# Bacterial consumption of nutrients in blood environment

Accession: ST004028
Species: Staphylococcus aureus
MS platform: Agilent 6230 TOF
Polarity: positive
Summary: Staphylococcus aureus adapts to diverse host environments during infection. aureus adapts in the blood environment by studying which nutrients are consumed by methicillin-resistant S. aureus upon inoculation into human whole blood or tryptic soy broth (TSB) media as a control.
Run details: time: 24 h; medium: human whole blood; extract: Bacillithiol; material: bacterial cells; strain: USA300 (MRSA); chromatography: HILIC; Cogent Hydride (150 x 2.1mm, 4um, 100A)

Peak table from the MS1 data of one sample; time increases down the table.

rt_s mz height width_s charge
773 367.069 1.9e4 31 -
773 196.079 1.3e4 10 -
773 273.092 9.3e3 5 -
774 352.052 5.0e4 31 1
774 369.067 3.9e4 32 -
774 203.063 2.8e4 5 -
774 210.094 2.6e4 24 -
774 315.031 2.0e4 10 -
774 293.041 1.5e4 10 -
774 235.009 1.4e4 21 -
774 310.044 1.4e4 20 -
774 147.014 1.3e4 14 -
774 343.065 9.5e3 14 -
774 340.049 9.5e3 21 -
774 94.588 9.0e3 5 -
775 231.111 5.0e4 14 -
775 335.036 3.4e4 32 1
775 211.089 3.1e4 18 -
775 229.119 2.7e4 8 -
775 350.055 2.5e4 31 -
775 126.101 2.5e4 10 -
775 272.969 1.4e4 16 -
775 295.042 1.4e4 32 -
775 159.008 1.3e4 32 -
775 235.975 1.2e4 17 -
775 233.972 1.2e4 31 -
775 163.521 1.2e4 5 -
775 283.033 1.2e4 30 -
775 295.211 1.1e4 26 -
775 326.994 1.0e4 22 -
775 224.021 1.0e4 6 -
775 254.096 9.9e3 5 -
775 307.034 9.9e3 29 -
775 311.952 8.4e3 20 -
776 228.101 3.9e4 20 -
776 328.966 3.4e4 32 -
776 116.527 2.9e4 6 -
776 104.107 2.6e4 185 -
776 137.061 2.5e4 7 -
776 369.992 2.4e4 34 -
776 215.105 2.3e4 16 -
776 193.079 2.3e4 15 -
776 205.056 1.9e4 15 -
776 172.030 1.9e4 16 -
776 274.998 1.9e4 33 -
776 302.968 1.7e4 76 -
776 233.092 1.6e4 12 -
776 200.031 1.5e4 9 -
776 232.108 1.5e4 39 -
776 285.032 1.3e4 7 -
776 171.068 1.2e4 12 -
776 389.035 1.1e4 13 -
776 140.955 1.1e4 7 -
776 181.984 1.0e4 6 -
776 104.056 9.9e3 20 -
776 303.036 9.7e3 17 -
776 178.049 9.5e3 11 -
776 345.018 8.6e3 18 -
777 387.006 2.7e4 41 -
777 216.053 1.6e4 14 -
777 192.066 1.6e4 21 -
777 179.540 1.2e4 9 -
777 277.096 1.0e4 26 -
777 359.012 9.8e3 34 -
777 318.023 9.7e3 43 -
777 219.061 8.5e3 16 -
777 133.559 8.1e3 7 -
778 248.093 1.9e4 87 -
778 177.083 1.9e4 54 -
778 287.088 1.3e4 17 -
778 158.078 9.1e3 50 -
778 172.084 9.0e3 21 -
778 327.071 8.7e3 21 -
778 352.977 8.2e3 24 -
779 197.076 4.4e4 22 -
779 221.067 3.9e4 46 -
779 175.024 3.4e4 45 -
779 134.060 2.8e4 10 -
779 235.088 2.3e4 10 -
779 237.091 1.9e4 17 -
779 249.097 1.1e4 7 -
779 251.104 1.0e4 11 -
779 288.110 1.0e4 51 -
779 113.048 9.9e3 31 -
779 163.579 8.2e3 6 -
779 268.122 8.0e3 8 -
780 236.094 1.8e4 51 -
781 271.098 1.6e4 12 -
781 200.178 1.4e4 9 -
781 203.101 1.3e4 8 -
781 250.108 1.2e4 87 -
781 219.125 7.9e3 7 -
782 233.647 3.6e4 6 -
782 224.118 1.6e4 8 -
782 203.102 1.4e4 61 -
782 277.166 1.1e4 4 -
783 221.116 5.4e4 193 -
783 158.005 5.4e4 45 -
783 259.645 3.2e4 6 -
783 182.076 2.8e4 16 -
783 132.139 2.4e4 23 -
783 188.186 1.5e4 18 -
783 153.071 7.8e3 33 -
784 223.071 2.9e4 37 -
784 149.598 2.8e4 8 -
784 233.073 1.5e4 12 -
784 307.102 1.4e4 15 -
784 461.258 1.3e4 6 3
784 251.113 1.3e4 7 -
784 287.090 1.3e4 7 -
784 437.575 1.2e4 5 -
784 161.128 1.1e4 9 -
784 198.108 9.9e3 5 -
784 204.051 9.9e3 13 -
784 323.045 9.7e3 116 -
784 165.012 8.1e3 8 -
785 403.894 4.1e4 8 -
785 141.034 2.1e4 22 -
785 223.125 2.0e4 37 -
785 605.331 1.7e4 8 2
785 366.229 1.5e4 5 -
785 310.212 1.4e4 21 -
785 317.116 1.3e4 8 -
785 404.562 1.1e4 5 -
785 254.109 1.0e4 35 -
785 303.088 1.0e4 12 -
785 351.705 9.8e3 4 -
786 183.083 4.9e4 128 -
786 404.214 3.4e4 8 -
786 498.951 3.0e4 8 3
786 127.123 3.0e4 11 -
786 210.098 2.2e4 37 -
786 237.096 2.1e4 7 -
786 256.129 1.8e4 7 -
786 235.136 1.5e4 35 -
786 322.194 1.4e4 10 -
786 285.083 1.2e4 8 -
786 318.186 1.2e4 5 -
786 216.155 1.1e4 6 -
786 747.916 1.0e4 5 2
786 560.975 1.0e4 6 -
786 305.099 9.2e3 6 -
787 561.300 1.1e4 6 -
787 249.104 1.0e4 11 -
787 204.049 8.7e3 9 -
787 291.090 8.1e3 11 -
788 249.211 9.0e3 15 -
788 964.471 8.0e3 378 -
789 147.163 2.7e4 6 -
789 329.525 2.0e4 8 3
789 279.095 1.0e4 11 -
789 493.780 1.0e4 6 -
790 557.809 2.6e4 8 2
790 123.018 1.9e4 8 -
790 222.110 1.3e4 20 -
790 241.808 1.1e4 6 -
791 103.089 4.4e4 31 -
791 372.213 3.4e4 7 3
791 239.185 1.4e4 20 -
791 362.208 1.2e4 6 -
791 270.112 1.1e4 15 -
791 303.243 1.0e4 6 -
791 524.296 9.1e3 6 3
791 170.076 9.1e3 6 -
791 556.280 8.5e3 30 -
791 823.315 8.3e3 80 -
792 621.860 2.3e4 8 2
792 307.100 1.7e4 12 -
792 586.342 1.6e4 9 2
792 451.243 1.4e4 9 -
792 453.242 1.2e4 10 -
792 216.053 1.2e4 10 -
792 408.905 1.2e4 7 -
792 173.177 9.5e3 6 -
793 144.126 4.2e4 10 -
793 657.377 4.1e4 10 2
793 182.119 2.6e4 9 -
793 408.565 2.0e4 9 -
793 199.646 1.5e4 11 -
793 649.674 1.1e4 9 3
793 679.363 9.1e3 9 -
793 668.869 8.6e3 7 -
794 252.168 4.5e4 8 2
794 168.448 4.1e4 8 3
794 379.238 1.7e4 11 -
794 552.286 9.2e3 13 -
795 721.051 4.5e4 12 3
795 229.122 2.4e4 97 -
795 728.378 1.0e4 9 3
796 438.258 3.6e4 9 -
796 656.876 3.1e4 9 -
796 428.292 2.3e4 13 1
796 135.107 2.1e4 7 -
796 550.782 1.6e4 13 2
796 550.530 1.5e4 12 2
796 328.286 1.2e4 22 -
796 360.326 1.0e4 55 -
796 292.256 9.5e3 12 -
797 237.104 2.2e4 18 -
797 214.651 2.2e4 11 -
797 195.159 2.1e4 12 -
797 667.866 1.9e4 9 2
797 246.066 1.5e4 6 -
797 198.111 1.1e4 13 -
797 675.852 9.1e3 4 -
797 489.588 9.0e3 6 3
797 238.115 8.9e3 8 -
797 733.701 8.4e3 8 3
798 219.121 2.4e4 8 3
798 233.079 1.4e4 21 -
798 408.280 1.0e4 7 -
799 322.198 1.4e4 11 -
800 395.909 2.2e4 10 3
800 293.133 1.7e4 19 -
800 245.236 1.7e4 9 -
800 271.107 1.7e4 17 -
800 317.120 1.2e4 14 -
800 430.565 9.7e3 8 -
801 303.092 8.8e3 16 -
801 238.118 8.5e3 9 -
801 258.232 8.4e3 8 -
801 779.605 8.1e3 11 -
802 269.116 4.0e4 40 -
802 280.495 1.6e4 7 3
802 307.106 1.6e4 19 -
802 196.089 1.3e4 32 -
802 407.281 1.2e4 4 -
802 309.135 9.6e3 9 -
802 297.144 7.9e3 16 -
803 141.089 3.6e4 7 -
803 419.585 2.0e4 10 -
803 228.100 2.0e4 8 -
803 454.247 1.2e4 9 3
803 420.249 1.2e4 9 -
803 443.267 9.7e3 6 -
803 246.122 9.5e3 9 -
804 318.510 2.1e4 8 3
804 213.808 1.6e4 8 -
804 214.140 1.2e4 5 -
804 309.140 1.0e4 9 -
804 213.104 9.6e3 4 -
805 203.226 3.2e4 9 -
805 216.220 1.2e4 8 -
805 477.926 9.6e3 7 3
805 305.120 8.3e3 6 -
806 249.105 1.2e4 16 -
806 306.274 8.5e3 6 -
807 394.242 8.5e3 8 -
807 281.663 8.5e3 7 -
808 375.212 1.6e4 9 3
808 562.311 1.1e4 9 -
808 425.295 1.1e4 20 -
808 279.127 9.9e3 7 -
808 398.235 8.5e3 12 -
809 242.237 2.0e4 7 -
809 738.143 1.5e4 12 2
809 475.451 1.4e4 11 -
809 598.512 8.4e3 7 -
809 191.064 8.1e3 19 -
810 583.552 4.4e4 11 2
810 417.899 2.4e4 9 3
810 237.108 2.2e4 19 -
810 779.731 2.0e4 13 3
810 580.312 1.5e4 14 -
810 313.677 1.5e4 10 -
810 631.097 1.3e4 20 2
810 475.652 1.0e4 6 -
810 467.647 1.0e4 5 -
810 590.817 9.1e3 6 -
810 787.067 8.6e3 6 -
810 774.086 8.0e3 7 3
810 792.720 8.0e3 8 -
811 626.337 4.1e4 10 2
811 637.329 2.5e4 10 2
811 451.306 2.1e4 10 -
811 777.731 2.0e4 10 3
811 467.045 1.8e4 12 -
811 585.056 1.7e4 11 2
811 467.448 1.7e4 11 -
811 313.929 1.2e4 7 -
811 737.893 1.1e4 12 2
811 648.320 1.1e4 10 -
811 323.297 1.0e4 8 -
811 579.812 1.0e4 8 -
811 309.145 9.9e3 7 -
811 785.057 9.4e3 7 3
811 645.322 8.2e3 6 -
811 841.450 7.8e3 6 -
812 585.305 2.5e4 11 -
812 772.408 2.4e4 11 3
812 467.251 2.3e4 11 -
812 631.341 1.9e4 10 2
812 581.068 1.3e4 9 -
812 580.058 1.2e4 9 -
812 598.311 9.0e3 9 -
812 313.987 8.6e3 11 -
813 580.819 1.3e4 10 2
813 475.255 1.0e4 13 -
813 246.129 9.5e3 6 -
814 228.103 2.0e4 15 -
814 309.139 1.1e4 7 -
815 141.033 1.6e4 7 -
815 429.268 1.3e4 11 -
815 257.130 1.1e4 27 -
815 675.870 9.0e3 9 2
815 170.072 8.3e3 22 -
816 422.249 2.3e4 12 -
816 744.371 1.1e4 11 2
816 747.383 9.8e3 16 2
816 272.094 8.4e3 16 -
818 194.163 2.4e4 20 -
818 421.997 2.3e4 12 2
818 562.323 1.3e4 9 3
818 112.553 1.3e4 40 -
818 222.114 1.2e4 33 -
819 725.405 3.9e4 11 2
819 483.944 2.5e4 10 -
819 736.396 2.3e4 11 2
819 363.212 1.9e4 12 -
819 285.280 1.7e4 11 -
819 363.463 1.4e4 11 -
819 84.995 1.4e4 21 -
819 249.104 1.3e4 5 -
819 744.360 1.1e4 21 -
819 216.074 8.6e3 20 -
820 335.298 1.2e4 11 -
820 484.613 9.6e3 7 -
821 141.088 3.9e4 13 -
821 461.271 3.0e4 12 -
821 461.019 2.9e4 12 2
821 309.135 1.1e4 8 -
821 281.143 9.6e3 16 -
822 322.193 1.6e4 63 -
822 614.351 1.4e4 12 3
822 365.174 1.1e4 133 -
822 266.175 1.1e4 13 -
822 755.897 8.5e3 13 2
822 315.033 8.4e3 61 -
822 593.562 8.1e3 10 2
822 273.084 7.9e3 11 -
823 233.079 1.2e4 7 -
823 593.810 9.9e3 9 -
823 262.100 9.2e3 16 -
824 307.110 1.4e4 34 -
824 249.107 1.4e4 22 -
825 76.037 1.7e4 71 -
825 280.199 1.2e4 13 -
825 188.058 9.2e3 28 -
826 228.100 2.0e4 15 -
826 293.140 1.8e4 22 -
827 179.159 1.4e4 7 -
827 112.550 1.2e4 7 -
827 309.141 1.0e4 5 -
828 228.103 2.1e4 16 -
828 277.134 8.3e3 13 -
828 349.312 8.2e3 11 -
829 459.309 1.2e4 13 -
829 303.096 8.7e3 18 -
830 223.094 1.8e4 14 -
830 235.082 1.3e4 8 -
831 269.110 5.4e4 189 -
831 310.212 1.6e4 24 -
831 295.207 1.6e4 47 -
832 268.252 1.3e4 18 -
832 142.075 8.5e3 13 -
832 216.077 8.4e3 9 -
833 285.100 1.2e4 11 -
833 192.054 1.0e4 6 -
834 210.101 2.0e4 45 -
834 271.110 1.8e4 34 -
834 287.094 1.5e4 136 -
834 115.082 1.0e4 47 -
835 223.091 1.7e4 5 -
835 235.116 1.5e4 6 -
835 445.292 1.3e4 15 -
835 281.249 1.2e4 16 -
835 238.114 1.1e4 29 -
835 464.523 9.3e3 13 2
836 464.775 1.1e4 11 -
836 952.394 8.8e3 78 -
836 632.030 8.3e3 11 3
837 254.238 3.1e4 14 -
837 327.130 1.1e4 28 -
837 281.151 1.1e4 13 -
838 279.137 1.2e4 26 -
838 192.062 1.1e4 5 -
838 255.236 8.0e3 10 -
838 113.049 8.0e3 31 -
838 305.125 7.9e3 13 -
839 295.210 1.6e4 12 -
839 257.132 1.0e4 56 -
839 172.030 9.6e3 27 -
840 233.085 1.2e4 13 -
840 236.093 1.0e4 7 -
841 246.069 1.5e4 26 -
841 285.104 1.2e4 5 -
843 263.089 1.4e4 13 -
843 159.003 9.4e3 12 -
843 191.062 8.4e3 78 -
843 379.285 8.3e3 13 -
